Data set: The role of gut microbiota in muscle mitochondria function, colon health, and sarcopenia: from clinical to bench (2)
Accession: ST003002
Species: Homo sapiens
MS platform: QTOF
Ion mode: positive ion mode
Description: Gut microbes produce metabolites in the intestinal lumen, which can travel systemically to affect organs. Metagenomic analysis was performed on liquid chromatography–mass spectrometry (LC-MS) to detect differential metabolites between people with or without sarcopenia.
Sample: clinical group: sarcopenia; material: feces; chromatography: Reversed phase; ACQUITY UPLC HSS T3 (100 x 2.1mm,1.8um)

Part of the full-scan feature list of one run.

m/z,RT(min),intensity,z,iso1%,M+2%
571.7,4.57,9.0e2,-,-,-
893.5,4.57,8.6e2,-,-,-
572.0,4.57,7.8e2,-,-,-
456.2,4.57,5.8e2,-,-,-
560.7,4.57,5.8e2,-,-,-
768.8,4.57,5.3e2,-,-,-
754.1,4.57,5.1e2,-,-,-
769.4,4.57,3.9e2,-,-,-
770.4,4.57,3.8e2,-,-,-
767.8,4.57,3.6e2,-,-,-
740.1,4.57,3.4e2,-,-,-
573.7,4.58,9.7e2,-,-,-
859.0,4.58,8.8e2,1,51,-
861.5,4.58,6.5e2,-,-,-
769.1,4.58,6.3e2,-,-,-
862.0,4.58,5.3e2,-,-,-
574.0,4.58,4.8e2,-,-,-
756.1,4.58,4.2e2,-,-,-
1098.1,4.58,3.5e2,-,-,-
853.5,4.59,1.6e3,1,39,-
854.0,4.59,1.2e3,-,-,-
623.9,4.59,9.4e2,-,-,-
859.5,4.59,8.7e2,-,-,-
575.0,4.59,6.5e2,-,-,-
575.3,4.59,5.6e2,-,-,-
333.0,4.59,3.7e2,-,-,-
292.2,4.59,3.7e2,-,-,-
448.3,4.60,2.2e3,1,33,-
430.3,4.60,2.0e3,1,28,-
333.0,4.60,1.2e3,-,-,-
235.0,4.60,1.1e3,-,-,-
604.3,4.60,8.4e2,-,-,-
621.9,4.60,5.5e2,-,-,-
918.0,4.60,5.1e2,-,-,-
785.1,4.60,4.5e2,-,-,-
609.3,4.60,3.9e2,-,-,-
131.0,4.60,3.4e2,-,-,-
87.0,4.60,2.7e2,-,-,-
216.0,4.61,1.9e3,-,-,-
175.0,4.61,1.5e3,-,-,-
621.4,4.61,9.5e2,-,-,-
586.4,4.61,5.6e2,-,-,-
589.7,4.61,5.4e2,-,-,-
233.0,4.61,5.3e2,-,-,-
586.7,4.61,5.0e2,-,-,-
881.5,4.61,4.8e2,-,-,-
301.2,4.61,4.7e2,-,-,-
590.0,4.61,4.5e2,-,-,-
224.2,4.61,3.6e2,-,-,-
587.0,4.61,3.1e2,-,-,-
303.2,4.61,1.2e3,-,-,-
875.5,4.61,1.1e3,1,47,-
659.3,4.61,9.6e2,-,-,-
588.0,4.61,8.5e2,-,-,-
357.1,4.61,7.6e2,-,-,-
588.3,4.61,7.0e2,-,-,-
883.5,4.61,4.0e2,-,-,-
884.0,4.61,3.8e2,-,-,-
876.0,4.62,8.6e2,-,-,-
420.2,4.62,7.9e2,-,-,-
897.5,4.62,6.8e2,-,-,-
881.0,4.62,5.6e2,1,62,-
937.1,4.62,5.5e2,-,-,-
939.5,4.62,4.6e2,-,-,-
799.8,4.62,4.2e2,-,-,-
588.7,4.62,3.9e2,-,-,-
784.1,4.62,3.6e2,-,-,-
245.1,4.62,3.5e2,-,-,-
604.7,4.62,3.1e2,-,-,-
940.0,4.62,3.0e2,-,-,-
130.2,4.62,2.6e2,-,-,-
514.1,4.63,1.3e3,1,31,-
936.6,4.63,6.7e2,-,-,-
530.1,4.63,6.0e2,-,-,-
602.7,4.63,6.0e2,-,-,-
151.1,4.63,5.7e2,-,-,-
898.0,4.63,5.1e2,-,-,-
645.3,4.63,4.7e2,-,-,-
797.1,4.63,3.1e2,-,-,-
895.0,4.64,1.8e3,1,47,-
893.0,4.64,1.8e3,1,22,-
515.2,4.64,9.0e2,-,-,-
643.4,4.64,8.7e2,-,-,-
643.9,4.64,6.9e2,-,-,-
601.4,4.64,5.3e2,-,-,-
813.1,4.64,4.5e2,1,70,-
603.4,4.64,3.9e2,-,-,-
903.0,4.64,3.9e2,-,-,-
814.5,4.64,3.9e2,-,-,-
796.5,4.64,3.6e2,-,-,-
892.5,4.65,2.1e3,-,-,-
895.5,4.65,1.7e3,1,18,-
645.9,4.65,6.4e2,-,-,-
603.0,4.65,5.8e2,-,-,-
939.0,4.65,5.7e2,-,-,-
200.1,4.65,5.6e2,-,-,-
601.0,4.65,5.1e2,-,-,-
798.5,4.65,4.9e2,1,69,-
919.5,4.65,4.8e2,-,-,-
796.8,4.65,4.8e2,-,-,-
